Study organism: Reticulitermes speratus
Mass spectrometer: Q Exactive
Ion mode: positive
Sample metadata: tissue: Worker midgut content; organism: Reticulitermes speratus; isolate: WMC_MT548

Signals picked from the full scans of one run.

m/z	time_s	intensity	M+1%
332.2794	714	4.5e4	-
318.1531	714	3.7e4	-
332.0682	714	3.6e4	-
370.8879	714	2.4e4	-
373.3425	716	6.9e4	-
432.2803	716	2.4e4	-
304.2298	718	5.0e4	-
552.2699	718	3.0e4	-
311.1102	718	2.3e4	-
478.2929	720	1.3e5	28
659.5140	721	2.4e4	-
328.9152	724	6.0e4	-
348.2293	724	5.8e4	-
261.2212	724	5.5e4	-
496.3402	724	4.2e4	-
490.8189	724	3.6e4	-
274.2739	725	2.9e4	-
341.9046	725	2.6e4	-
331.9155	725	2.6e4	-
306.9823	726	2.3e4	-
334.3103	728	9.2e4	-
354.9320	728	2.7e4	-
513.8427	728	2.5e4	-
960.5961	729	2.8e4	-
328.2846	731	4.1e4	-
480.2342	731	3.7e4	-
784.4900	731	3.1e4	-
269.0995	733	3.4e4	-
528.2702	735	1.7e5	33
304.2299	735	4.8e4	-
544.2439	735	4.7e4	-
550.2522	735	4.6e4	-
365.2685	735	3.7e4	-
590.2405	735	2.8e4	-
687.2019	735	2.8e4	-
343.1648	737	4.8e4	-
341.9047	738	3.1e4	-
301.2162	738	2.6e4	-
234.9565	742	1.5e5	-
312.9428	742	1.3e5	-
339.9038	742	9.1e4	-
271.9163	742	8.9e4	-
247.9432	742	8.9e4	-
332.9592	742	8.0e4	-
355.8765	742	7.4e4	-
331.9738	742	6.5e4	-
317.9850	742	6.5e4	-
261.9173	742	4.9e4	-
327.9190	742	4.7e4	-
326.9197	742	3.8e4	-
336.9092	742	3.8e4	-
358.9957	742	3.7e4	-
298.8776	742	3.4e4	-
236.9077	742	3.4e4	-
253.9874	742	3.3e4	-
243.0428	742	2.9e4	-
318.9438	742	2.5e4	-
224.1519	742	2.4e4	-
703.5397	742	2.3e4	-
732.5481	744	6.8e4	-
790.5892	744	3.1e4	-
422.2901	746	2.8e4	-
393.0656	746	2.5e4	-
480.2345	750	3.9e4	-
688.5210	752	1.1e5	43
622.4080	752	4.2e4	-
599.3194	753	4.3e4	-
555.3539	755	4.2e4	-
359.9472	755	2.7e4	-
305.2424	757	2.5e4	-
333.9743	759	2.9e4	-
644.4948	760	1.3e5	31
768.4294	760	3.1e4	-
346.9749	765	4.1e4	-
600.4685	767	1.7e5	35
436.3423	767	3.3e4	-
395.3996	769	6.2e4	-
339.0452	769	2.8e4	-
385.9908	771	2.6e4	-
350.3053	772	2.7e4	-
288.9554	772	2.4e4	-
658.5103	775	6.2e4	-
352.3208	775	2.3e4	-
330.9157	776	3.3e4	-
266.1229	776	2.4e4	-
571.4612	779	2.6e4	-
223.1485	780	1.4e5	-
376.3187	780	3.0e4	-
355.1055	780	2.8e4	-
385.2197	780	2.7e4	-
334.3106	782	2.4e4	-
454.2929	788	4.4e4	-
430.2441	788	3.2e4	-
828.5164	788	2.7e4	-
278.2478	789	1.1e5	-
794.3251	789	2.7e4	-
339.9979	789	2.3e4	-
784.4899	791	2.8e4	-
238.9073	791	2.3e4	-
350.3265	793	3.3e4	-
468.8055	793	2.4e4	-
220.0393	795	5.3e4	-
352.3208	795	2.7e4	-
414.3578	796	4.4e4	-
241.2163	796	2.5e4	-
432.2804	796	2.4e4	-
917.5726	796	2.4e4	-
615.4871	796	2.4e4	-
288.9556	798	2.5e4	-
702.5364	801	4.6e4	-
480.1573	803	3.7e4	-
335.9719	803	2.4e4	-
366.8654	803	2.4e4	-
746.5628	805	4.2e4	-
305.2425	805	2.4e4	-
252.1466	806	2.3e4	-
336.3260	810	1.6e5	23
380.3371	810	9.7e4	32
614.4841	810	5.7e4	-
363.3104	810	3.8e4	-
303.1147	811	4.6e4	-
354.9319	811	3.1e4	-
474.1357	811	2.8e4	-
385.3061	816	1.5e5	22
544.3377	816	9.0e4	29
407.2881	816	4.6e4	-
512.3308	816	3.7e4	-
386.2538	816	3.0e4	-
724.4400	818	2.5e4	-
336.3107	820	6.8e4	-
266.9380	820	3.9e4	-
560.3114	820	3.7e4	-
380.9482	820	2.8e4	-
392.9937	820	2.5e4	-
408.2931	822	6.4e4	-
319.2839	822	3.1e4	-
350.0602	823	5.8e4	-
304.2666	823	5.4e4	-
299.2580	825	3.4e4	-
379.0976	825	2.7e4	-
228.1495	825	2.6e4	-
330.9767	825	2.5e4	-
224.1518	825	2.4e4	-
295.1494	825	2.4e4	-
659.5132	826	2.4e4	-
275.2579	828	6.6e4	-
438.3790	828	5.7e4	-
703.5399	828	2.4e4	-
292.2844	829	5.4e4	-
305.2425	831	2.5e4	-
326.3053	834	3.7e4	-
346.9844	838	2.3e4	-
648.4237	840	3.1e4	-
359.9472	840	2.5e4	-
292.0282	842	2.8e4	-
238.0947	842	2.6e4	-
265.1380	843	4.8e4	-
526.4317	844	7.0e4	-
454.2928	844	5.7e4	-
306.3001	844	3.0e4	-
304.2299	846	5.4e4	-
399.3943	846	3.7e4	-
510.3555	846	2.3e4	-
376.3186	848	1.2e5	17
502.2908	848	8.6e4	27
339.2894	848	4.2e4	-
319.2994	848	3.3e4	-
784.4903	848	3.1e4	-
437.3239	848	2.3e4	-
300.0242	850	2.4e4	-
289.2736	854	2.6e4	-
311.9457	855	2.4e4	-
433.3790	857	5.1e4	-
252.1466	859	2.7e4	-
425.9144	860	2.7e4	-
570.4578	862	6.2e4	-
339.0453	862	2.4e4	-
555.8545	865	2.6e4	-
336.9093	867	2.5e4	-
336.3261	868	7.9e4	-
403.2328	868	2.6e4	-
226.0121	870	2.8e4	-
355.1056	870	2.5e4	-
544.3378	872	6.1e4	-
281.2474	872	2.6e4	-
342.2638	872	2.4e4	-
374.3030	873	3.8e4	-
555.3536	873	2.6e4	-
332.2794	875	5.0e4	-
359.9472	875	3.4e4	-
378.9779	875	2.8e4	-
330.9661	877	6.0e4	-
302.9713	877	3.2e4	-
482.4053	878	5.8e4	-
550.3508	878	5.4e4	-
380.0164	878	4.4e4	-
251.0370	878	2.5e4	-
449.2782	882	7.6e4	-
828.5164	884	3.0e4	-
299.2581	884	2.5e4	-
394.3526	886	4.6e4	-
439.2383	886	4.5e4	-
480.2342	886	3.9e4	-
272.0106	886	3.4e4	-
377.0184	886	3.0e4	-
339.0451	886	2.7e4	-
441.8877	886	2.6e4	-
245.2263	888	1.5e5	17
318.2192	888	1.3e5	-
559.5202	888	1.2e5	-
325.3214	888	6.8e4	-
364.2157	888	5.7e4	-
446.2913	888	5.6e4	-
302.2455	888	5.4e4	-
357.2357	888	5.2e4	-
304.2299	888	5.0e4	-
423.7766	888	5.0e4	-
512.3308	888	4.2e4	-
681.2535	888	3.3e4	-
286.9267	890	4.3e4	-
234.9465	890	2.9e4	-
245.9450	890	2.7e4	-
392.9938	890	2.6e4	-
492.3238	893	1.1e5	31
371.3268	893	5.6e4	-
475.2973	893	3.7e4	-
474.1356	895	2.6e4	-
468.8055	895	2.6e4	-
502.2904	899	9.1e4	39
518.2645	899	3.6e4	-
328.9151	901	1.6e5	-
352.3209	901	1.3e5	-
312.9430	901	1.2e5	-
331.9737	901	8.7e4	-
271.9164	901	7.0e4	-
330.9154	901	6.4e4	37
339.9041	901	6.3e4	-
332.9591	901	5.2e4	-
317.9851	901	4.4e4	-
261.9175	901	4.0e4	-
358.9954	901	3.9e4	-
327.9192	901	3.1e4	-
382.8381	901	3.0e4	-
366.8655	902	3.3e4	-
253.9874	902	2.9e4	-
339.9979	904	2.5e4	-
349.9972	906	2.9e4	-
399.3216	906	2.4e4	-
565.3627	907	2.8e4	-
285.2061	907	2.8e4	-
304.2666	909	4.7e4	-
546.2596	911	7.1e4	-
367.2842	911	5.4e4	-
592.2561	911	3.4e4	-
770.4456	911	3.3e4	-
480.2343	911	3.1e4	-
425.9145	911	2.7e4	-
288.9930	911	2.5e4	-
513.8424	911	2.5e4	-
552.2679	913	4.6e4	-
296.9708	917	2.8e4	-
476.3066	917	2.5e4	-
310.9774	917	2.5e4	-
282.9048	917	2.4e4	-
386.2536	918	2.7e4	-
229.1435	918	2.5e4	-
378.9780	920	2.4e4	-
385.3789	921	6.4e4	26
371.3157	921	2.7e4	-
322.8682	923	2.6e4	-
411.3218	925	3.9e4	-
300.0242	925	2.5e4	-
390.3366	927	5.0e4	-
371.3631	927	4.9e4	-
480.2341	927	3.5e4	-
828.5164	927	2.9e4	-
555.3538	927	2.8e4	-
264.9760	927	2.7e4	-
332.2793	928	5.7e4	-
436.3423	928	3.5e4	-
512.3304	928	2.7e4	-
666.4346	929	2.3e4	-
345.0181	931	3.9e4	-
304.2299	933	4.4e4	-
289.9899	935	1.5e5	-
328.9151	935	1.2e5	-
339.9038	935	8.5e4	-
331.9739	935	7.6e4	-
271.9164	935	6.8e4	-
330.9156	935	6.6e4	-
261.9175	935	5.3e4	-
263.2368	935	4.9e4	-
332.0371	935	3.4e4	-
224.0117	935	3.1e4	-
770.4458	936	6.1e4	46
420.3187	936	3.9e4	-
341.9046	936	2.8e4	-
573.9002	938	5.5e4	-
428.3735	938	2.9e4	-
350.8926	938	2.4e4	-
632.3927	940	8.2e4	41
352.3209	941	4.6e4	-
832.2404	941	2.4e4	-
436.3425	943	4.0e4	-
681.2534	943	2.9e4	-
480.2344	943	2.8e4	-
346.9845	943	2.8e4	-
369.3839	945	7.6e4	21
332.2795	945	5.2e4	-
262.0691	945	2.5e4	-
508.3035	946	5.4e4	-
304.1925	946	3.0e4	-
342.9629	946	2.5e4	-
435.3947	948	2.7e4	-
315.1414	950	2.8e4	-
415.3416	950	2.5e4	-
327.9190	950	2.5e4	-
318.2276	950	2.5e4	-
327.9534	950	2.5e4	-
410.2125	951	7.9e4	-
394.2385	953	5.2e4	-
285.2213	954	6.0e4	-
305.2425	954	2.4e4	-
334.9597	956	3.7e4	-
377.0184	956	3.2e4	-
399.3218	956	2.7e4	-
430.9852	956	2.6e4	-
385.2199	957	2.5e4	-
794.3249	959	2.5e4	-
545.8695	959	2.3e4	-
746.5632	963	2.7e4	-
342.9631	963	2.6e4	-
513.8426	965	3.0e4	-
666.4348	965	2.3e4	-
289.9900	968	1.3e5	-
304.2299	968	5.0e4	-
327.9190	968	3.5e4	-
275.9382	968	3.0e4	-
243.0428	968	2.9e4	-
358.9955	968	2.9e4	-
336.9093	968	2.8e4	-
335.2221	968	2.8e4	-
253.9875	968	2.8e4	-
761.2208	968	2.7e4	-
512.3309	968	2.6e4	-
241.1224	968	2.4e4	-
428.3735	970	1.6e5	27
328.9152	970	1.4e5	18
312.9429	970	1.1e5	-
331.9740	970	8.0e4	-
339.9040	970	7.4e4	-
271.9163	970	6.5e4	-
238.0637	970	5.7e4	-
247.9432	970	5.3e4	-
317.9851	970	4.7e4	-
261.9174	970	4.4e4	-
298.8776	970	3.2e4	-
357.8771	970	3.2e4	-
371.3154	970	2.7e4	-
234.9465	970	2.3e4	-
516.3686	972	3.8e4	-
692.4500	974	5.5e4	45
385.3788	975	1.2e5	20
300.2899	975	3.4e4	-
676.2981	975	3.2e4	-
379.0976	977	3.0e4	-
287.0738	981	7.0e4	-
659.2714	981	4.6e4	-
420.3191	981	2.4e4	-
284.3312	983	4.6e4	-
401.7636	984	2.9e4	-
390.3129	984	2.7e4	-
306.2789	985	4.3e4	-
262.1652	985	2.6e4	-
784.4906	985	2.4e4	-
338.9074	987	2.6e4	-
296.9708	987	2.4e4	-
401.3738	989	6.8e4	-
304.2666	991	5.0e4	-
687.2021	991	3.2e4	-
355.1055	991	3.0e4	-
421.3788	991	2.9e4	-
339.9977	991	2.5e4	-
436.3422	992	2.6e4	-
651.4431	994	1.0e5	29
675.2615	994	9.7e4	44
682.3641	994	9.3e4	44
697.3632	994	5.9e4	61
659.2892	994	5.9e4	-
760.5791	994	4.5e4	-
327.9534	994	2.4e4	-
480.2344	996	3.4e4	-
267.0086	996	3.2e4	-
329.1207	998	6.5e4	-
239.1279	998	3.0e4	-
415.3418	998	2.9e4	-
443.2693	1000	2.6e4	-
702.5367	1002	2.7e4	-
297.0824	1002	2.6e4	-
283.2253	1002	2.4e4	-
